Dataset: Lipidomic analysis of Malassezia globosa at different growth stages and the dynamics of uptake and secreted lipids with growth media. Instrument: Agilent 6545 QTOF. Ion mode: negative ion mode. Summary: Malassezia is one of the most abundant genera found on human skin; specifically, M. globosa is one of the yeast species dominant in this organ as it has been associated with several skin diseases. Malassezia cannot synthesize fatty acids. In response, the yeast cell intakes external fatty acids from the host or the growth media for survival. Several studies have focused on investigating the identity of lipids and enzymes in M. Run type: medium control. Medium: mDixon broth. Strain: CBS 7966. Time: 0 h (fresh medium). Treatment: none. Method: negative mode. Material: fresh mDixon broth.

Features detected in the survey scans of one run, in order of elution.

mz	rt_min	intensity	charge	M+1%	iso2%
177.001	18.70	1.1e3	-	-	-
418.326	18.73	1.3e3	-	-	-
936.113	18.74	1.1e3	-	-	-
1098.202	18.74	2.1e3	1	97	-
1097.202	18.75	1.7e3	-	-	-
937.113	18.75	1.1e3	-	-	-
747.618	18.75	1.0e3	-	-	-
1026.163	18.76	1.3e3	1	64	47
1100.200	18.77	1.7e3	1	60	-
471.382	18.77	2.2e3	-	-	-
186.007	18.77	1.5e3	-	-	-
501.307	18.78	1.1e3	-	-	-
1374.325	18.78	1.8e3	-	-	-
232.012	18.78	1.5e3	-	-	-
713.621	18.78	1.1e3	-	-	-
204.997	18.79	1.1e3	-	-	-
1305.334	18.79	1.1e3	1	76	84
265.148	18.80	1.0e3	-	-	-
461.330	18.80	1.0e3	-	-	-
446.320	18.81	1.1e3	-	-	-
415.323	18.82	1.4e3	-	-	-
755.625	18.82	1.3e3	1	60	-
1175.778	18.82	1.4e3	-	-	-
543.318	18.82	1.4e3	-	-	-
1231.280	18.85	1.1e3	-	-	-
1345.275	18.85	1.9e3	1	97	-
223.028	18.85	1.9e3	-	-	-
1232.280	18.88	1.2e3	1	82	61
487.353	18.88	1.2e3	-	-	-
297.048	18.90	1.2e3	-	-	-
1500.159	18.94	1.1e3	-	-	-
220.028	18.96	1.2e3	-	-	-
501.308	18.97	1.1e3	-	-	-
219.028	18.98	1.4e3	-	-	-
154.984	19.03	1.2e3	-	-	-
134.895	19.03	1.0e3	-	-	-
340.204	19.03	1.1e3	-	-	-
248.024	19.03	1.0e3	-	-	-
1055.047	19.04	2.0e3	1	100	86
128.002	19.05	1.2e3	-	-	-
